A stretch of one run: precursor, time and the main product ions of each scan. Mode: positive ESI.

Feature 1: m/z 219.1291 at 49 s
# Major, above 25% of base peak
117.042, 132.101, 167.072, 173.126, 179.067
# Moderate, 5-25%
141.095, 159.125, 174.052, 178.999, 217.138

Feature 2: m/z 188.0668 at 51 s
# Major, above 25% of base peak
109.065, 141.089, 143.122, 144.077, 146.057, 163.936, 170.082, 172.115, 181.951, 181.977

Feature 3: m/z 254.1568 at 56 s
# Major, above 25% of base peak
195.113, 254.161
# Minor, below 5%
125.074, 167.119, 194.985, 196.116, 237.140, 238.144

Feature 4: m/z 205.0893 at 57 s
# Major, above 25% of base peak
188.071
# Moderate, 5-25%
146.060, 189.075

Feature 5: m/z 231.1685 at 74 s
# Major, above 25% of base peak
231.168
# Moderate, 5-25%
86.095, 113.058, 118.090, 167.114, 179.107, 184.117, 185.162, 207.031, 213.160

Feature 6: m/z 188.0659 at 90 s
# Major, above 25% of base peak
188.069
# Moderate, 5-25%
118.063, 146.061, 147.064, 169.086, 170.086
# Minor, below 5%
109.060, 123.083, 144.089, 181.928

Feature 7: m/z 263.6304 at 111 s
# Major, above 25% of base peak
110.072, 157.134, 227.112
# Moderate, 5-25%
84.018, 84.044, 102.051, 166.069, 228.112, 234.118, 244.168

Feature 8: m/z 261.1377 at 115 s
# Major, above 25% of base peak
102.048, 132.102, 169.055, 198.053, 198.109, 214.096, 217.115, 244.120, 244.141, 245.094

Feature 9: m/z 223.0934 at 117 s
# Major, above 25% of base peak
223.095
# Moderate, 5-25%
130.051, 173.127
# Minor, below 5%
86.099, 107.092, 159.961, 163.077, 177.091, 178.060, 183.127

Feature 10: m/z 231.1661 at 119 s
# Major, above 25% of base peak
231.169
# Moderate, 5-25%
132.079, 134.106, 183.152, 185.104, 185.163, 193.950, 202.125, 213.162, 215.115

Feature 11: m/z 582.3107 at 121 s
# Major, above 25% of base peak
129.101, 215.140, 240.132, 351.163, 465.259
# Moderate, 5-25%
216.142, 254.154, 325.216, 383.080, 438.283

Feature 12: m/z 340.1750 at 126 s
# Major, above 25% of base peak
244.128
# Moderate, 5-25%
110.070, 147.075, 227.102, 245.134, 249.097, 266.127, 288.104, 323.146, 340.179

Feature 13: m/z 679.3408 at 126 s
# Major, above 25% of base peak
244.131, 436.225, 679.347
# Moderate, 5-25%
155.094, 249.102, 266.121, 287.132, 299.176, 408.230, 677.289

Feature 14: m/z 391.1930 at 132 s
# Major, above 25% of base peak
147.079, 217.134, 244.132, 245.130, 270.172
# Moderate, 5-25%
209.131, 229.135, 312.183, 355.187, 372.222

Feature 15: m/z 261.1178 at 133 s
# Major, above 25% of base peak
95.047, 107.049, 116.071, 132.087, 136.073, 155.083, 188.072, 233.118, 243.071, 244.108

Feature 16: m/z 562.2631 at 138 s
# Major, above 25% of base peak
217.117, 231.094, 348.140, 562.270
# Moderate, 5-25%
197.128, 201.124, 215.143, 249.068, 288.191, 560.289

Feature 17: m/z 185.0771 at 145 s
# Major, above 25% of base peak
185.081
# Moderate, 5-25%
86.100, 102.089, 110.063, 141.048, 153.051, 154.064, 155.041, 166.095
# Minor, below 5%
139.120

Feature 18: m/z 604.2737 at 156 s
# Major, above 25% of base peak
197.127, 227.104, 233.127, 261.125, 326.173, 360.193, 385.246, 489.235, 490.237
# Moderate, 5-25%
342.187

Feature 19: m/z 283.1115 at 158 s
# Major, above 25% of base peak
219.139, 265.143, 281.143
# Moderate, 5-25%
127.072, 147.114, 205.086, 208.098, 228.269, 232.147, 247.106

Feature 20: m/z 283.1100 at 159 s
# Major, above 25% of base peak
104.055, 188.067, 265.139, 281.147
# Moderate, 5-25%
127.121, 166.060, 245.062, 249.116, 265.110, 266.151

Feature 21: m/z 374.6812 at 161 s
# Major, above 25% of base peak
167.081, 233.095, 243.079, 244.165
# Moderate, 5-25%
185.092, 215.084, 217.133, 245.163, 261.091, 340.134

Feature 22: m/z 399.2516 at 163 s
# Major, above 25% of base peak
229.155
# Moderate, 5-25%
166.082, 171.110, 215.143, 230.129, 230.159, 231.154, 284.196, 351.202, 397.197

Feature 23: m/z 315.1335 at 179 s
# Major, above 25% of base peak
116.063, 151.038, 195.085, 211.072, 222.087, 235.073, 249.092, 269.135, 279.135, 297.133

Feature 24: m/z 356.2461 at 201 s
# Major, above 25% of base peak
197.128, 257.184
# Moderate, 5-25%
132.100, 160.130, 169.133, 211.141, 258.189
# Minor, below 5%
321.212, 334.692

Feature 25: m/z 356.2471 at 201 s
# Major, above 25% of base peak
257.180, 258.187, 356.251
# Moderate, 5-25%
132.105, 160.133, 169.136, 181.122, 183.145, 197.123
# Minor, below 5%
169.080

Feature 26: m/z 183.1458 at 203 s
# Major, above 25% of base peak
156.139, 183.149
# Moderate, 5-25%
91.051, 123.116, 137.097, 157.146, 164.080, 165.092
# Minor, below 5%
167.971, 170.189

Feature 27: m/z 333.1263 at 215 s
# Major, above 25% of base peak
137.059, 167.070
# Moderate, 5-25%
138.064, 168.074, 303.128
# Minor, below 5%
287.128, 304.127

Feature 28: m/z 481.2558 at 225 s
# Major, above 25% of base peak
112.046, 133.089, 173.080, 217.111, 261.142, 283.174, 305.158, 327.064, 445.247, 479.186

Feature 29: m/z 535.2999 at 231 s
# Major, above 25% of base peak
535.307
# Minor, below 5%
83.086, 111.109, 133.086, 153.092, 187.069, 229.142, 245.112, 278.116, 309.137

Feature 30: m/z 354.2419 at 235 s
# Major, above 25% of base peak
103.075, 352.218, 354.247
# Moderate, 5-25%
104.080, 147.100, 175.103, 191.128, 279.179, 295.173, 352.140

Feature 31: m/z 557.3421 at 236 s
# Major, above 25% of base peak
103.076, 117.092, 523.269
# Moderate, 5-25%
173.124, 191.130, 235.134, 240.077, 259.070, 474.216, 554.327

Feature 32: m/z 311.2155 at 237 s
# Major, above 25% of base peak
107.085, 127.115, 169.117, 211.167, 293.211, 295.195, 311.220
# Moderate, 5-25%
113.091, 187.155, 239.092

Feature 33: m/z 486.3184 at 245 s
# Major, above 25% of base peak
103.076, 147.095, 237.110, 297.131, 429.262, 483.260
# Moderate, 5-25%
81.070, 229.140, 253.174, 425.185

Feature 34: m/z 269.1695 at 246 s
# Major, above 25% of base peak
122.102, 131.077, 177.116, 211.089, 211.156, 213.106, 223.135, 224.148, 231.014, 267.172

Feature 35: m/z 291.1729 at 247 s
# Major, above 25% of base peak
217.144, 227.128, 273.170
# Moderate, 5-25%
97.102, 125.095, 189.113, 199.133, 245.140, 274.174
# Minor, below 5%
171.139

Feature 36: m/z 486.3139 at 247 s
# Major, above 25% of base peak
103.076, 147.099
# Moderate, 5-25%
137.056, 167.112, 169.058, 183.100, 219.160, 273.087, 431.236, 484.286

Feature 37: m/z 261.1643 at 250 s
# Major, above 25% of base peak
123.081, 151.075, 197.116, 243.159
# Moderate, 5-25%
105.074, 152.080, 198.122, 215.132, 244.163
# Minor, below 5%
243.110

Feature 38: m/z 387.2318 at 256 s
# Major, above 25% of base peak
387.234
# Moderate, 5-25%
97.101, 125.096, 189.114, 276.195, 291.163, 369.127, 369.226, 370.241, 385.256

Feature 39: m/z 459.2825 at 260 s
# Major, above 25% of base peak
239.120, 241.140, 301.164, 443.266
# Moderate, 5-25%
171.099, 242.147, 259.078, 444.263, 456.192, 457.208

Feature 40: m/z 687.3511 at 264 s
# Major, above 25% of base peak
273.098, 471.226, 472.225
# Moderate, 5-25%
227.058, 245.069, 255.090, 291.111
# Minor, below 5%
473.216

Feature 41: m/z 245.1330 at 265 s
# Major, above 25% of base peak
97.102, 107.086, 125.097, 171.102, 189.115, 226.210
# Moderate, 5-25%
99.040, 99.075, 165.129, 227.205

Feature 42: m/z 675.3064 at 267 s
# Major, above 25% of base peak
193.119, 243.145, 245.138, 253.096, 313.147, 338.115, 380.193, 464.128, 623.186, 658.365

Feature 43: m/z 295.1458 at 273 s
# Major, above 25% of base peak
107.049, 133.063
# Moderate, 5-25%
109.063, 165.125, 193.030, 209.111, 233.200, 234.120, 259.084, 285.149

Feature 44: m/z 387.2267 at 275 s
# Major, above 25% of base peak
125.097, 127.118, 139.110, 167.105, 171.102, 183.100, 189.109, 227.123, 369.234, 385.219

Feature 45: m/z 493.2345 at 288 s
# Major, above 25% of base peak
249.107, 493.239
# Moderate, 5-25%
147.054, 213.133, 227.124, 245.130, 303.179, 473.277, 491.249, 491.296

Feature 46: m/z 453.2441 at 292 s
# Major, above 25% of base peak
453.250
# Moderate, 5-25%
209.117, 222.084, 227.104, 239.089, 245.137, 266.164, 451.259
# Minor, below 5%
161.013, 265.111

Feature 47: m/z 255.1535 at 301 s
# Major, above 25% of base peak
227.128
# Moderate, 5-25%
135.116, 163.110, 209.114, 228.132, 255.155
# Minor, below 5%
181.119

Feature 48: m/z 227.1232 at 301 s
# Major, above 25% of base peak
127.118, 227.124
# Moderate, 5-25%
111.074, 153.054, 169.086, 175.153, 182.118, 189.102, 199.106, 213.070

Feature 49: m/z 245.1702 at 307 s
# Major, above 25% of base peak
245.173
# Moderate, 5-25%
107.090, 112.123, 127.109, 135.115, 199.175, 209.164, 217.151
# Minor, below 5%
128.121, 163.108

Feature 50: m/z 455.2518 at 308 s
# Major, above 25% of base peak
97.062, 137.060, 159.082, 174.083, 177.168, 239.125, 295.150, 401.219, 453.247, 453.346

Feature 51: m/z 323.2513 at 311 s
# Major, above 25% of base peak
95.052, 125.098, 277.217, 278.222, 307.183
# Moderate, 5-25%
99.083, 135.127, 150.132, 243.170, 277.127

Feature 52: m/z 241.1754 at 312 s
# Major, above 25% of base peak
177.125, 195.136
# Moderate, 5-25%
97.063, 99.075, 133.099, 191.022, 213.121, 214.156, 217.074, 223.174

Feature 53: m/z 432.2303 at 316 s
# Major, above 25% of base peak
119.084, 135.079, 281.136, 415.207
# Moderate, 5-25%
125.095, 187.116, 245.134, 282.130, 296.120, 415.273

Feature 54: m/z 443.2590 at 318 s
# Major, above 25% of base peak
125.096, 227.126, 443.262
# Moderate, 5-25%
107.085, 147.046, 171.102, 189.115, 217.144, 228.131, 369.235

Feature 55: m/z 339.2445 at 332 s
# Major, above 25% of base peak
337.106, 339.249
# Moderate, 5-25%
93.071, 163.150, 291.192, 293.206
# Minor, below 5%
123.079, 165.123, 179.105, 186.131

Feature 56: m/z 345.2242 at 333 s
# Major, above 25% of base peak
189.113, 203.125, 217.146, 271.228, 281.200, 327.250, 345.222
# Moderate, 5-25%
139.073, 218.144, 237.225

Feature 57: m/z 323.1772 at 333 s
# Major, above 25% of base peak
323.181
# Moderate, 5-25%
131.088, 151.109, 185.115, 225.220, 227.127, 235.167, 259.165, 299.095, 321.131

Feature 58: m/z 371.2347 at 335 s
# Major, above 25% of base peak
129.122, 153.126, 189.113, 267.938, 308.192, 353.181, 354.299, 355.300, 369.258
# Moderate, 5-25%
291.193

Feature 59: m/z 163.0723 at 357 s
# Major, above 25% of base peak
105.034, 163.073
# Minor, below 5%
151.852

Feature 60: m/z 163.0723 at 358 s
# Major, above 25% of base peak
163.076
# Moderate, 5-25%
89.266, 104.979, 105.032, 123.398, 131.446

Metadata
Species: Mus musculus
Mass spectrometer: maXis
Preparation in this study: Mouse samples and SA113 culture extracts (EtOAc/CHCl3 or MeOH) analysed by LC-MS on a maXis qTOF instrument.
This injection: group: G3
Study: Staphylococcus aureus SA113 - Mice atopic dermatitis experiments
Accession: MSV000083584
